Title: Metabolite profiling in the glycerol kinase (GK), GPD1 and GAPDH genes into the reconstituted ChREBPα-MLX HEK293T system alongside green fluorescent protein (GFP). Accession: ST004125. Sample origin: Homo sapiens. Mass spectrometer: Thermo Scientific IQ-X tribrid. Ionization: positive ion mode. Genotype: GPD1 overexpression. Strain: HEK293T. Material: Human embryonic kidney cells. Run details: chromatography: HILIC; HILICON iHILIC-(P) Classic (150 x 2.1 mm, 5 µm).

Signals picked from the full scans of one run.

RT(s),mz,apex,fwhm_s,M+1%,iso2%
377,259.075,2.8e5,7,-,-
377,168.066,2.8e5,10,-,-
377,234.080,2.6e5,7,-,-
377,159.051,2.3e5,6,-,-
377,186.076,1.8e5,7,-,-
377,125.071,1.5e5,9,-,-
377,378.134,7.0e4,6,-,-
377,268.070,6.1e4,6,-,-
378,97.028,5.3e5,6,-,-
378,99.044,3.8e5,6,-,-
378,163.060,2.1e5,6,-,-
378,172.133,9.1e4,9,-,-
378,232.118,8.0e4,14,-,-
378,302.072,6.2e4,8,-,-
378,126.055,5.1e4,12,-,-
378,325.140,4.0e4,9,-,-
378,188.074,3.7e4,4,-,-
378,125.000,3.4e4,11,-,-
379,152.071,5.6e5,9,8,-
379,133.061,4.1e5,9,-,-
379,230.114,1.9e5,9,-,-
379,115.050,1.6e5,6,-,-
379,304.151,4.5e4,14,-,-
379,205.097,3.9e4,12,-,-
381,278.124,5.9e5,8,12,-
381,172.097,5.0e5,11,8,-
381,388.130,3.0e5,8,14,-
381,260.113,1.7e5,8,-,-
381,174.076,8.3e4,14,-,-
383,244.130,3.6e5,9,11,-
383,157.025,2.0e5,8,-,-
383,363.134,1.7e5,8,-,-
383,293.081,1.3e5,11,-,-
383,158.093,5.4e4,6,-,-
383,326.124,4.7e4,8,-,-
383,230.047,4.7e4,9,-,-
383,373.119,4.0e4,8,-,-
384,786.166,6.2e5,6,36,-
384,203.103,5.8e5,11,9,-
384,338.051,5.3e5,15,-,-
384,719.059,5.0e5,19,5,33
384,499.058,4.9e5,6,-,-
384,340.048,4.1e5,16,-,-
384,446.055,4.0e5,8,-,-
384,497.061,3.8e5,6,-,-
384,285.048,3.7e5,9,-,-
384,554.059,3.7e5,6,31,38
384,552.061,2.9e5,15,-,-
384,607.062,2.6e5,6,-,-
384,181.038,2.6e5,16,-,-
384,444.058,2.6e5,18,-,-
384,283.051,2.5e5,8,-,-
384,553.060,2.5e5,14,-,-
384,287.045,2.4e5,6,-,-
384,336.054,2.3e5,16,-,-
384,605.065,2.3e5,6,-,-
384,448.052,2.2e5,14,-,-
384,658.068,2.1e5,5,-,-
384,185.165,2.0e5,8,-,-
384,660.065,2.0e5,6,-,-
384,342.045,1.9e5,14,-,-
384,873.076,1.8e5,12,88,73
384,550.064,1.7e5,15,-,-
384,393.052,1.6e5,15,-,-
384,662.062,1.6e5,5,-,-
384,148.061,1.6e5,11,-,-
384,503.052,1.5e5,6,-,-
384,872.078,1.5e5,6,-,-
384,609.059,1.4e5,5,-,-
384,391.055,1.4e5,16,-,-
384,202.083,1.3e5,9,-,-
384,378.098,1.3e5,8,-,-
384,274.093,1.2e5,9,-,-
384,495.065,1.1e5,6,-,-
384,141.066,1.1e5,28,-,-
384,442.061,1.1e5,9,-,-
384,153.041,1.1e5,6,-,-
384,88.064,9.5e4,12,-,-
384,153.066,9.2e4,11,-,-
384,656.071,8.4e4,5,-,-
384,285.084,8.0e4,6,-,-
384,181.061,7.7e4,15,-,-
384,243.109,7.1e4,8,-,-
384,505.049,6.9e4,5,-,-
384,371.316,6.8e4,12,-,-
384,187.127,6.8e4,17,-,-
384,871.080,6.8e4,12,-,-
384,289.041,6.5e4,6,-,-
384,821.072,5.9e4,9,-,-
384,870.081,5.8e4,9,-,-
384,348.071,5.7e4,5,-,-
384,339.049,5.5e4,11,-,-
384,312.547,5.4e4,8,-,-
384,71.037,5.0e4,8,-,-
384,79.451,4.7e4,11,-,-
384,79.007,4.6e4,14,-,-
384,123.079,4.4e4,12,-,-
384,311.550,4.4e4,9,-,-
384,269.108,4.1e4,11,-,-
384,166.098,4.1e4,11,-,-
